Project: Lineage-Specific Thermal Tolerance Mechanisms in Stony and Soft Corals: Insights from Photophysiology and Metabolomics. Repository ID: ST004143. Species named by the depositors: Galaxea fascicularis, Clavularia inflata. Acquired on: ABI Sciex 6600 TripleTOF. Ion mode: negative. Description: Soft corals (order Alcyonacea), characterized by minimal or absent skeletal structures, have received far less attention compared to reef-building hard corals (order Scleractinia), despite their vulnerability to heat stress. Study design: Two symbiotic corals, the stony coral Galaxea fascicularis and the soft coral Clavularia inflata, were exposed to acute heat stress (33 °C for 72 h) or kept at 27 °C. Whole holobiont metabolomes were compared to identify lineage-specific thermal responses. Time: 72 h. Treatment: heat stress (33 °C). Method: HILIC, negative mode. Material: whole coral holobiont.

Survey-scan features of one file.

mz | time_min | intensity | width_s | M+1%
714.333 | 3.10 | 1.5e3 | 4 | -
216.035 | 3.10 | 1.5e3 | 13 | -
578.340 | 3.11 | 1.7e4 | 4 | 29
562.307 | 3.11 | 6.4e3 | 6 | -
239.091 | 3.11 | 5.8e3 | 6 | -
783.505 | 3.11 | 4.9e3 | 3 | 46
1136.826 | 3.11 | 4.6e3 | 3 | 81
526.303 | 3.11 | 4.5e3 | 3 | -
653.495 | 3.11 | 4.2e3 | 4 | -
285.133 | 3.11 | 3.7e3 | 4 | -
686.362 | 3.11 | 2.6e3 | 8 | 43
504.298 | 3.11 | 2.5e3 | 4 | -
799.488 | 3.11 | 2.5e3 | 3 | -
622.315 | 3.11 | 2.5e3 | 3 | -
491.235 | 3.11 | 1.6e3 | 3 | -
666.365 | 3.11 | 1.5e3 | 3 | -
576.327 | 3.12 | 1.0e4 | 5 | 28
524.273 | 3.12 | 7.9e3 | 4 | 25
639.479 | 3.12 | 6.6e3 | 4 | 33
1039.678 | 3.12 | 5.4e3 | 4 | 40
1150.874 | 3.12 | 3.3e3 | 3 | -
1025.630 | 3.12 | 3.1e3 | 3 | -
685.487 | 3.12 | 2.9e3 | 3 | -
794.321 | 3.12 | 2.7e3 | 4 | -
778.343 | 3.12 | 2.5e3 | 4 | -
792.396 | 3.12 | 2.3e3 | 3 | -
534.295 | 3.12 | 2.1e3 | 7 | -
712.330 | 3.13 | 2.0e4 | 4 | 34
413.273 | 3.13 | 1.7e4 | 8 | -
1077.770 | 3.13 | 1.6e4 | 3 | 59
409.232 | 3.13 | 1.6e4 | 4 | -
726.381 | 3.13 | 1.3e4 | 4 | -
143.071 | 3.13 | 1.3e4 | 5 | -
650.394 | 3.13 | 1.1e4 | 4 | 34
989.686 | 3.13 | 9.4e3 | 4 | 52
423.284 | 3.13 | 8.7e3 | 4 | 18
537.327 | 3.13 | 7.7e3 | 4 | -
552.580 | 3.13 | 7.6e3 | 4 | 29
1061.706 | 3.13 | 5.8e3 | 4 | -
551.378 | 3.13 | 5.0e3 | 4 | -
638.393 | 3.13 | 4.1e3 | 3 | -
320.115 | 3.13 | 3.9e3 | 3 | -
566.587 | 3.13 | 3.0e3 | 3 | 51
652.445 | 3.13 | 2.2e3 | 3 | -
1053.721 | 3.13 | 2.1e3 | 3 | -
500.276 | 3.14 | 2.6e4 | 3 | 26
138.056 | 3.14 | 1.9e4 | 4 | 8
755.422 | 3.14 | 1.9e4 | 3 | -
443.283 | 3.14 | 1.5e4 | 10 | 23
331.020 | 3.14 | 1.2e4 | 4 | -
493.091 | 3.14 | 1.1e4 | 3 | -
142.033 | 3.14 | 1.0e4 | 4 | 18
975.634 | 3.14 | 9.8e3 | 4 | 51
283.262 | 3.14 | 8.4e3 | 49 | -
328.038 | 3.14 | 8.0e3 | 5 | -
671.473 | 3.14 | 7.4e3 | 4 | 33
388.053 | 3.14 | 5.7e3 | 4 | 24
200.056 | 3.14 | 5.2e3 | 4 | -
515.074 | 3.14 | 5.1e3 | 3 | -
120.045 | 3.14 | 4.7e3 | 4 | -
304.000 | 3.14 | 4.4e3 | 3 | -
975.699 | 3.14 | 3.5e3 | 3 | -
1011.648 | 3.14 | 2.9e3 | 3 | -
724.368 | 3.14 | 1.9e3 | 3 | -
478.780 | 3.14 | 1.9e3 | 5 | -
122.061 | 3.14 | 1.7e3 | 3 | -
718.341 | 3.14 | 1.6e3 | 8 | -
108.045 | 3.14 | 1.5e3 | 3 | -
140.035 | 3.14 | 1.5e3 | 4 | -
1026.697 | 3.14 | 1.4e3 | 4 | -
492.342 | 3.15 | 2.3e4 | 5 | 27
574.312 | 3.15 | 8.0e3 | 4 | 29
638.297 | 3.15 | 7.8e3 | 3 | -
1047.723 | 3.15 | 7.5e3 | 3 | 50
615.348 | 3.15 | 4.9e3 | 4 | 48
1186.553 | 3.15 | 4.6e3 | 4 | 75
708.388 | 3.15 | 4.4e3 | 3 | 52
427.108 | 3.15 | 3.5e3 | 6 | -
563.300 | 3.15 | 3.1e3 | 4 | -
159.029 | 3.15 | 3.0e3 | 3 | -
282.021 | 3.15 | 2.7e3 | 3 | -
404.030 | 3.15 | 2.6e3 | 3 | -
150.055 | 3.15 | 2.5e3 | 3 | -
271.226 | 3.15 | 2.3e3 | 4 | -
809.381 | 3.15 | 2.3e3 | 6 | -
171.138 | 3.15 | 2.1e3 | 94 | -
623.317 | 3.15 | 1.9e3 | 4 | -
648.377 | 3.15 | 1.8e3 | 4 | -
718.334 | 3.15 | 1.6e3 | 6 | -
1002.498 | 3.16 | 2.4e4 | 6 | 54
243.134 | 3.16 | 1.2e4 | 3 | -
999.522 | 3.16 | 9.6e3 | 7 | 59
667.280 | 3.16 | 8.8e3 | 6 | 29
706.434 | 3.16 | 7.7e3 | 4 | 33
358.196 | 3.16 | 5.6e3 | 3 | -
921.493 | 3.16 | 5.1e3 | 5 | 54
383.205 | 3.16 | 3.5e3 | 8 | -
498.256 | 3.16 | 3.3e3 | 4 | -
417.215 | 3.16 | 3.1e3 | 6 | -
564.359 | 3.16 | 2.8e3 | 3 | -
659.329 | 3.16 | 2.3e3 | 4 | -
339.178 | 3.16 | 1.7e3 | 8 | -
613.387 | 3.16 | 1.6e3 | 7 | -
694.299 | 3.16 | 1.6e3 | 5 | -
662.360 | 3.17 | 4.8e3 | 4 | 32
959.636 | 3.17 | 3.3e3 | 4 | 63
674.306 | 3.17 | 2.5e3 | 8 | -
538.646 | 3.18 | 1.8e4 | 4 | 33
636.370 | 3.18 | 8.8e3 | 3 | -
1163.722 | 3.18 | 8.5e3 | 3 | 73
997.667 | 3.18 | 7.9e3 | 3 | 50
638.337 | 3.18 | 7.1e3 | 5 | 24
729.394 | 3.18 | 4.7e3 | 5 | 35
553.366 | 3.18 | 1.4e3 | 3 | -
426.104 | 3.20 | 1.8e4 | 6 | -
523.347 | 3.20 | 1.7e4 | 4 | 36
876.601 | 3.20 | 1.2e4 | 3 | 41
422.190 | 3.20 | 9.9e3 | 3 | 21
658.329 | 3.20 | 9.9e3 | 4 | 37
945.661 | 3.20 | 9.6e3 | 3 | 51
377.244 | 3.20 | 8.5e3 | 3 | -
780.343 | 3.20 | 8.0e3 | 5 | 48
1055.728 | 3.20 | 7.7e3 | 5 | 67
500.305 | 3.20 | 7.3e3 | 3 | -
764.367 | 3.20 | 6.9e3 | 4 | 63
421.269 | 3.20 | 6.4e3 | 5 | 21
1179.701 | 3.20 | 6.3e3 | 3 | -
877.421 | 3.20 | 6.2e3 | 3 | 43
750.378 | 3.20 | 6.1e3 | 4 | 33
624.416 | 3.20 | 5.9e3 | 4 | -
541.019 | 3.20 | 5.8e3 | 5 | -
1104.706 | 3.20 | 5.6e3 | 3 | -
161.045 | 3.20 | 5.4e3 | 38 | -
477.257 | 3.20 | 5.2e3 | 4 | -
344.217 | 3.20 | 5.1e3 | 5 | -
464.846 | 3.20 | 4.9e3 | 4 | 35
1019.754 | 3.20 | 4.3e3 | 3 | -
551.302 | 3.20 | 3.8e3 | 4 | -
157.123 | 3.20 | 3.7e3 | 114 | -
470.294 | 3.20 | 3.4e3 | 4 | -
496.300 | 3.20 | 2.9e3 | 5 | -
1007.688 | 3.20 | 2.8e3 | 3 | -
579.259 | 3.20 | 2.7e3 | 4 | -
913.444 | 3.20 | 2.7e3 | 5 | -
476.268 | 3.20 | 2.4e3 | 8 | -
668.360 | 3.20 | 2.1e3 | 7 | 53
643.394 | 3.20 | 2.0e3 | 4 | -
503.267 | 3.20 | 1.7e3 | 3 | -
534.245 | 3.20 | 1.7e3 | 3 | -
570.288 | 3.20 | 1.5e3 | 4 | -
553.244 | 3.20 | 1.4e3 | 4 | -
429.268 | 3.21 | 1.6e4 | 4 | 24
461.240 | 3.21 | 1.2e4 | 6 | -
919.643 | 3.21 | 7.9e3 | 4 | 44
159.092 | 3.21 | 6.7e3 | 4 | -
514.319 | 3.21 | 4.3e3 | 6 | 29
364.186 | 3.21 | 4.2e3 | 4 | -
465.245 | 3.21 | 3.8e3 | 3 | -
564.299 | 3.21 | 3.0e3 | 6 | -
424.152 | 3.21 | 2.6e3 | 3 | -
497.216 | 3.21 | 2.3e3 | 6 | -
1089.681 | 3.21 | 1.9e3 | 4 | -
381.189 | 3.21 | 1.7e3 | 4 | -
300.191 | 3.21 | 1.4e3 | 4 | -
484.310 | 3.22 | 1.9e4 | 4 | 27
548.319 | 3.22 | 1.7e4 | 4 | 35
608.336 | 3.22 | 1.7e4 | 3 | 43
143.071 | 3.22 | 1.5e4 | 4 | 7
624.315 | 3.22 | 1.4e4 | 4 | 32
300.038 | 3.22 | 7.5e3 | 3 | -
463.250 | 3.22 | 3.9e3 | 9 | -
406.160 | 3.22 | 3.8e3 | 2 | -
706.307 | 3.22 | 3.2e3 | 6 | 62
492.266 | 3.22 | 3.1e3 | 4 | -
242.050 | 3.22 | 2.6e3 | 10 | -
905.629 | 3.22 | 2.2e3 | 3 | -
655.417 | 3.22 | 1.9e3 | 3 | -
408.162 | 3.22 | 1.8e3 | 3 | -
148.007 | 3.22 | 1.6e3 | 4 | -
524.240 | 3.22 | 1.4e3 | 4 | -
265.146 | 3.23 | 1.4e4 | 75 | -
450.258 | 3.23 | 7.2e3 | 5 | 21
606.318 | 3.23 | 5.9e3 | 5 | 35
546.303 | 3.23 | 5.4e3 | 4 | -
328.187 | 3.23 | 4.4e3 | 3 | -
622.300 | 3.23 | 4.2e3 | 3 | 28
547.306 | 3.23 | 3.7e3 | 3 | -
690.326 | 3.23 | 3.3e3 | 4 | -
634.329 | 3.23 | 3.1e3 | 4 | -
413.238 | 3.23 | 2.9e3 | 3 | -
225.062 | 3.23 | 2.8e3 | 4 | -
401.057 | 3.23 | 2.6e3 | 3 | -
697.264 | 3.23 | 2.2e3 | 3 | -
293.148 | 3.23 | 1.8e3 | 4 | -
368.079 | 3.23 | 1.7e3 | 3 | -
671.506 | 3.24 | 3.1e3 | 4 | -
248.187 | 3.24 | 2.2e3 | 77 | -
632.317 | 3.24 | 1.9e3 | 8 | -
134.894 | 3.24 | 1.7e3 | 4 | -
239.065 | 3.24 | 1.5e3 | 6 | -
